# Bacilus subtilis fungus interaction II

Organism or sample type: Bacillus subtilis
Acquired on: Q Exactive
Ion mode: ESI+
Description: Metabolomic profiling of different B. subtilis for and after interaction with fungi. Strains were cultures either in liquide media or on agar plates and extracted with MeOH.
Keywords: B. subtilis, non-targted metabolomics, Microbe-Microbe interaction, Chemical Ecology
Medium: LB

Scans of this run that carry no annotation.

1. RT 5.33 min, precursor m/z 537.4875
tall, over 50%	537.4865
medium, 10 to 50%	81.0700 / 83.0856 / 85.1013 / 95.0854 / 109.1012
short, up to 10%	90.1143 / 97.1014 / 111.1171 / 123.1171 / 270.8511

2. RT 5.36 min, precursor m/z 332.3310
tall, over 50%	332.3311
medium, 10 to 50%	91.0543 / 240.2687

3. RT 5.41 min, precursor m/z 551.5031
tall, over 50%	551.5030
medium, 10 to 50%	81.0701 / 83.0857 / 85.1013 / 95.0856 / 97.1012 / 109.1013 / 111.1173
short, up to 10%	123.1172 / 137.1324 / 163.8476 / 261.7244 / 379.0779 / 400.1962 / 508.3536

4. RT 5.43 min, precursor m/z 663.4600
tall, over 50%	439.2043 / 495.2664 / 663.4661
medium, 10 to 50%	327.0789 / 383.1427 / 551.3287 / 607.3940
short, up to 10%	93.0356

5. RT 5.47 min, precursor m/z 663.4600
tall, over 50%	495.2660 / 663.4674
medium, 10 to 50%	327.0782 / 383.1409 / 439.2035 / 551.3270 / 607.3906
short, up to 10%	495.3353 / 516.7548

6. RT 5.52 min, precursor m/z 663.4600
tall, over 50%	495.2662 / 551.3289
medium, 10 to 50%	327.0787 / 383.1414 / 439.2033 / 607.3922 / 663.4675
short, up to 10%	135.9857 / 236.8519 / 329.7332

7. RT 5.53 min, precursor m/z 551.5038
tall, over 50%	551.5039
medium, 10 to 50%	81.0702 / 83.0858 / 85.1014 / 95.0856 / 97.1012 / 109.1013 / 123.1168
short, up to 10%	111.1168 / 132.9556 / 137.1327 / 151.1479 / 234.1938 / 267.1142 / 452.8106

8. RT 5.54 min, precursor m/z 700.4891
tall, over 50%	120.9661 / 164.0084
medium, 10 to 50%	537.4874 / 559.4738 / 657.4457 / 700.4887
short, up to 10%	81.0701 / 95.0859 / 97.9302 / 191.0116 / 233.9222 / 590.8811 / 683.2451

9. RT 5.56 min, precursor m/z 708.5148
tall, over 50%	439.2035 / 495.2669 / 551.3303 / 607.3903 / 663.4533
medium, 10 to 50%	327.0780 / 383.1417
short, up to 10%	84.8679 / 222.8892 / 423.4720 / 520.0474 / 536.7854 / 567.5249 / 704.6981

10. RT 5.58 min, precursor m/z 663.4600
tall, over 50%	439.2036 / 495.2663 / 551.3287
medium, 10 to 50%	327.0774 / 383.1417 / 607.3914
short, up to 10%	97.9229 / 439.2646 / 622.0620 / 663.4565

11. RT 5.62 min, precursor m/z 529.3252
tall, over 50%	529.3238
medium, 10 to 50%	333.1403 / 334.1267 / 358.2369 / 386.2314 / 418.2568 / 445.2667 / 446.2519 / 485.3344
short, up to 10%	135.1059 / 136.9876 / 140.9720 / 271.1780 / 274.1047 / 346.1990 / 357.7311 / 365.1942 / 402.2621 / 405.0056 / 441.3095 / 492.6838 / 501.0116

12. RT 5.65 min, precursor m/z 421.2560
tall, over 50%	171.0653 / 421.2564
medium, 10 to 50%	153.0547
short, up to 10%	79.0545 / 81.0701 / 97.0649 / 107.0492 / 125.0598 / 135.0440 / 227.1280 / 249.1095 / 305.1723 / 309.1304 / 361.2350

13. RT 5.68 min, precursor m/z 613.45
tall, over 50%	400.9460

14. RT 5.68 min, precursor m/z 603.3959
tall, over 50%	543.3767
medium, 10 to 50%	223.1445 / 228.1382 / 229.1413 / 246.1488 / 247.1536 / 269.1489 / 274.1425 / 275.1461 / 292.1544 / 293.1567 / 325.2127 / 335.2693 / 409.2686 / 431.2262 / 437.3368 / 483.3247 / 491.2674 / 521.3961
short, up to 10%	139.1225 / 200.1433 / 230.1253 / 248.1350 / 250.1404 / 256.1320 / 310.1647 / 353.2068 / 371.2011

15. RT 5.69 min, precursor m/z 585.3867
tall, over 50%	421.2565
medium, 10 to 50%	171.0653 / 317.1860 / 335.1938 / 585.3883
short, up to 10%	123.1043 / 153.0550 / 205.1707 / 227.1256 / 249.1091 / 271.1806 / 289.1899 / 309.1312 / 332.1809 / 361.2367 / 384.9331

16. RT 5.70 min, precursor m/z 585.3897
tall, over 50%	421.2559 / 585.3943
medium, 10 to 50%	171.0650 / 317.1881 / 335.1951
short, up to 10%	153.0548 / 158.9034 / 160.0332 / 183.8132 / 249.7649 / 251.1945 / 289.1913 / 323.1308 / 527.7102 / 552.0576

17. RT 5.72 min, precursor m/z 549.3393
tall, over 50%	549.3401
medium, 10 to 50%	377.1946 / 489.3189
short, up to 10%	133.0645 / 153.1252 / 169.0138 / 179.0708 / 189.0557 / 207.0642 / 225.0759 / 261.1230 / 265.0691 / 437.2159

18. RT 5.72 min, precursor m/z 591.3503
tall, over 50%	591.3498
medium, 10 to 50%	235.1331 / 281.1388
short, up to 10%	109.0717 / 117.0364 / 217.1239 / 263.1281 / 266.8266 / 327.8755 / 515.3647 / 531.3246 / 533.9209

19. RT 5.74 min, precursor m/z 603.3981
tall, over 50%	543.3774 / 603.3970
medium, 10 to 50%	223.1439 / 269.1503 / 325.2137 / 409.2719 / 431.2522 / 521.3965
short, up to 10%	193.9215 / 196.0650 / 205.1345 / 251.1391 / 279.2062 / 307.2016 / 313.7166 / 335.2673 / 381.2755 / 387.2593 / 397.2170 / 599.6286

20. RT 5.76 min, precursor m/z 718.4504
tall, over 50%	718.4507
medium, 10 to 50%	288.1593 / 293.1708 / 334.1647 / 658.4319
short, up to 10%	98.0338 / 242.1540 / 249.1397 / 249.3156 / 260.1643 / 261.1483 / 270.1495 / 270.8767 / 292.1536 / 306.1693 / 316.1535 / 403.2130 / 430.2176 / 441.2830 / 486.2805 / 546.3034 / 602.3643

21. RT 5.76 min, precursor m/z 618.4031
tall, over 50%	618.3996
medium, 10 to 50%	208.1327 / 250.1447 / 279.1562 / 293.1720 / 294.1332 / 335.2196 / 421.2565 / 558.3926
short, up to 10%	117.9584 / 151.0734 / 283.2343 / 306.2050 / 350.1966 / 361.2359 / 365.1967 / 446.2643 / 530.9911

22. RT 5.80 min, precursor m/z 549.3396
tall, over 50%	549.3398
medium, 10 to 50%	161.0598 / 207.0653 / 225.0760 / 489.3188
short, up to 10%	91.0542 / 105.0697 / 107.0854 / 133.0648 / 137.0599 / 151.0755 / 163.0748 / 165.0547 / 169.0473 / 179.0703 / 183.0652 / 189.0546 / 197.0809 / 263.1282 / 265.0676 / 281.1375 / 321.1301 / 325.0889 / 376.1869 / 377.1936 / 433.2565 / 437.2148 / 447.3466

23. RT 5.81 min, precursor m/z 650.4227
tall, over 50%	590.4023 / 650.4225
medium, 10 to 50%	284.1482 / 396.2753
short, up to 10%	139.0098 / 528.4582 / 530.3787 / 568.4246 / 604.3912

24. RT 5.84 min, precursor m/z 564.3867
tall, over 50%	197.0808 / 258.1339 / 370.2587 / 504.3687
medium, 10 to 50%	132.1319 / 151.0753 / 152.0787 / 162.1544 / 179.0702 / 198.0837 / 240.1228 / 482.3842 / 499.7281

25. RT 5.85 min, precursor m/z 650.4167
tall, over 50%	590.4020 / 650.4158
medium, 10 to 50%	223.0963 / 396.2747 / 568.4205
short, up to 10%	91.0712 / 168.8146 / 224.1007 / 284.1480 / 478.2747 / 490.4408 / 508.3950 / 637.2761

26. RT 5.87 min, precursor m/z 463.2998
tall, over 50%	463.2991
medium, 10 to 50%	139.0394 / 351.1785
short, up to 10%	111.0442 / 143.0162 / 239.0511 / 290.1445 / 291.1554 / 434.7692

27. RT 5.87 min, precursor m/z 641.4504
tall, over 50%	477.3189 / 641.4502
medium, 10 to 50%	335.1964
short, up to 10%	153.0549 / 171.0658 / 187.9154 / 205.1698 / 271.7858 / 280.1537 / 317.1871 / 350.3020 / 365.1947 / 417.2972 / 458.0575 / 589.7924

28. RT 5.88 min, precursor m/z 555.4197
tall, over 50%	391.2823 / 555.4146
medium, 10 to 50%	236.1283 / 254.1380 / 443.2874
short, up to 10%	81.0079 / 81.9253 / 190.1227 / 208.1340 / 279.1569 / 331.1631 / 380.4390 / 419.4908 / 423.7386

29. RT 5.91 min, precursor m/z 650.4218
tall, over 50%	590.4026 / 650.4233
medium, 10 to 50%	182.0810 / 284.1484 / 396.2759 / 568.4226
short, up to 10%	211.0622 / 238.1462 / 251.0472 / 434.2859 / 478.2739

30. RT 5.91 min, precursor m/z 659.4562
tall, over 50%	659.4556
medium, 10 to 50%	223.1444 / 269.1497 / 353.2070 / 381.2755 / 599.4399
short, up to 10%	139.1229 / 228.1396 / 229.1429 / 241.1545 / 246.1483 / 247.1526 / 274.1437 / 275.1466 / 292.1547 / 293.1583 / 331.2014 / 333.1420 / 334.1265 / 335.2692 / 357.2517 / 417.2744 / 443.3247 / 465.3337 / 487.3191 / 539.3901 / 547.3384 / 577.4584

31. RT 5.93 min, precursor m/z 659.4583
tall, over 50%	599.4417 / 659.4576
medium, 10 to 50%	223.1442 / 269.1495 / 335.2689 / 353.2082 / 381.2756 / 465.3341 / 487.3120 / 577.4586
short, up to 10%	136.0199 / 139.1224 / 146.8486 / 247.1308 / 331.1988 / 357.2527 / 417.2740 / 438.0811 / 443.3253

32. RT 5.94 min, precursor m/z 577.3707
tall, over 50%	577.3723
medium, 10 to 50%	225.0760 / 465.2467 / 517.3499
short, up to 10%	131.0054 / 133.0646 / 161.0599 / 179.0708 / 189.0550 / 193.0865 / 207.0658 / 211.0967 / 222.1588 / 223.1440 / 253.1071 / 269.1498 / 292.2189 / 293.0981 / 353.2080 / 405.2249 / 417.6686 / 450.1106 / 465.3336 / 545.5779

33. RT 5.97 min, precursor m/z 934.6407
tall, over 50%	415.1755 / 471.2372 / 527.3009
medium, 10 to 50%	83.0493 / 107.0491 / 149.0598 / 163.1119 / 219.1743 / 563.2305 / 581.2396 / 583.3614 / 619.2902 / 637.2981 / 675.3559 / 731.4151
short, up to 10%	86.0186 / 96.8943 / 159.0802 / 205.1233 / 235.9195 / 267.1225 / 309.1276 / 387.2658 / 447.3529 / 489.1611 / 693.3649 / 757.3485

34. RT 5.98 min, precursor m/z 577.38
tall, over 50%	577.3735
medium, 10 to 50%	223.1442 / 269.1499 / 353.2068 / 381.2759 / 465.3311
short, up to 10%	79.0811 / 88.9928 / 115.8623 / 119.0644 / 126.8594 / 139.1231 / 241.1555 / 335.1972 / 335.2700 / 465.2448

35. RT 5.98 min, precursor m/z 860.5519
tall, over 50%	860.5527
medium, 10 to 50%	286.1799 / 296.1656 / 314.1756 / 332.1868 / 360.1816 / 378.1918 / 800.5314
short, up to 10%	258.7264 / 268.1702 / 463.9074 / 525.8537 / 649.4097 / 689.5891 / 691.7835

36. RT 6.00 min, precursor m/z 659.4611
tall, over 50%	659.4620
medium, 10 to 50%	223.1450 / 269.1495 / 333.1428 / 599.4406
short, up to 10%	99.0445 / 139.1228 / 251.1390 / 305.1470 / 331.2009 / 334.1277 / 353.2066 / 357.2531 / 381.2764 / 417.2737 / 443.3264 / 445.2700 / 465.3318 / 487.3154 / 495.4952 / 547.3370 / 577.4570

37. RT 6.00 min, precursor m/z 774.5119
tall, over 50%	774.5130
medium, 10 to 50%	260.1646 / 270.1481 / 288.1595 / 334.1658 / 714.4912
short, up to 10%	93.0586 / 216.0996 / 233.1533 / 242.1540 / 261.1493 / 284.1637 / 290.1741 / 306.1695 / 316.1540 / 347.8910 / 352.1767 / 430.2220 / 442.7347 / 490.2395 / 519.2950 / 542.3430 / 602.3661 / 662.3871

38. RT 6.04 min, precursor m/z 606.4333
tall, over 50%	217.1227 / 258.1487 / 276.1591 / 336.1814 / 606.4291
medium, 10 to 50%	189.1273 / 235.1333 / 322.1639 / 434.2884
short, up to 10%	75.9783 / 120.0469 / 149.0968 / 188.1433 / 190.1227 / 216.1384 / 324.8187 / 364.1770 / 382.1902 / 387.7650 / 468.8773 / 494.3071 / 572.9837

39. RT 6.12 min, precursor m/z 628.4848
tall, over 50%	225.0760
medium, 10 to 50%	207.0657 / 281.1386 / 299.1479 / 322.1650
short, up to 10%	121.9249 / 154.9434 / 161.0596 / 179.0705 / 189.0551 / 192.0655 / 197.0801 / 243.0870 / 258.1505 / 263.1261 / 276.1595 / 304.1541 / 339.6841 / 411.2749 / 554.7247

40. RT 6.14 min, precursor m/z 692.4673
tall, over 50%	692.4717
medium, 10 to 50%	182.0812 / 610.4659 / 632.4484
short, up to 10%	84.9186 / 111.8592 / 126.8430 / 200.0907 / 210.0745 / 211.0604 / 216.9239 / 225.2100 / 228.0866 / 238.1415 / 535.9887 / 613.2250

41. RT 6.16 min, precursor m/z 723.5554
tall, over 50%	320.1497
medium, 10 to 50%	228.1380 / 256.1336
short, up to 10%	91.9155 / 158.9017 / 246.1478 / 274.1444 / 302.1392 / 356.2152 / 509.4751 / 539.8745 / 552.6622 / 655.4161 / 683.6409

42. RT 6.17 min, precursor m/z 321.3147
tall, over 50%	321.3150
medium, 10 to 50%	81.0701 / 83.0857 / 95.0856 / 97.1012 / 109.1012 / 111.1169 / 121.1012 / 123.1169 / 135.1168 / 149.1325 / 303.3040
short, up to 10%	79.0544 / 85.0649 / 85.1013 / 93.0700 / 97.0649 / 99.0805 / 107.0855 / 111.0807 / 125.0961 / 125.1324 / 137.1326 / 139.1118 / 151.1482 / 163.1480 / 177.1637 / 179.1803

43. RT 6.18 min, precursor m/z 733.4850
tall, over 50%	733.4822
medium, 10 to 50%	561.3384 / 673.4680
short, up to 10%	106.8994 / 169.1574 / 255.7315 / 313.8000 / 392.2109 / 449.2173 / 515.9515

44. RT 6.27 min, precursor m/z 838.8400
tall, over 50%	226.9518
medium, 10 to 50%	90.9767 / 158.9641 / 362.9255 / 430.9146
short, up to 10%	118.0479 / 138.1801 / 196.0636 / 294.9386 / 418.8428 / 510.8663

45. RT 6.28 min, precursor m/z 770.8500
tall, over 50%	158.9642 / 226.9516
medium, 10 to 50%	90.9767 / 362.9255
short, up to 10%	113.1148 / 119.9423 / 163.9850 / 306.9746 / 339.1703 / 430.9136 / 468.3424

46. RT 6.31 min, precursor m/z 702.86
tall, over 50%	158.9642 / 226.9517
medium, 10 to 50%	90.9766 / 362.9263
short, up to 10%	87.9691 / 127.0970 / 147.9998 / 162.8295 / 285.2351 / 294.9385 / 341.0981 / 430.9112 / 532.8444

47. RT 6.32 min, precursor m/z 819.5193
tall, over 50%	819.5210
medium, 10 to 50%	259.0964 / 277.1072 / 287.0922 / 323.1120
short, up to 10%	203.1084 / 213.0917 / 226.8777 / 231.1012 / 241.0866 / 305.1007 / 406.6714 / 410.8364 / 759.5035

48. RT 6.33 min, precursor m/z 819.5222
tall, over 50%	819.5193
medium, 10 to 50%	213.0910 / 259.0966 / 277.1067 / 305.1012 / 323.1122 / 759.5015
short, up to 10%	105.0460 / 149.8286 / 211.8956 / 231.1016 / 241.0858 / 263.0903 / 287.0916 / 396.8667 / 397.1489 / 449.9981 / 750.5369

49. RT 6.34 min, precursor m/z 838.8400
tall, over 50%	158.9641 / 226.9519
medium, 10 to 50%	90.9767 / 362.9266 / 430.9131
short, up to 10%	197.0469 / 227.9118 / 272.8498 / 294.9395 / 470.0872 / 591.8667

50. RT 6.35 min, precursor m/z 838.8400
tall, over 50%	226.9518
medium, 10 to 50%	90.9767 / 158.9641 / 362.9264 / 430.9137
short, up to 10%	294.9382 / 379.6801 / 469.5093 / 559.3023 / 612.1984

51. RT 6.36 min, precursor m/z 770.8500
tall, over 50%	226.9517
medium, 10 to 50%	90.9768 / 158.9644 / 362.9268
short, up to 10%	75.9351 / 147.1433 / 290.2590 / 355.8273 / 417.9308 / 767.3079
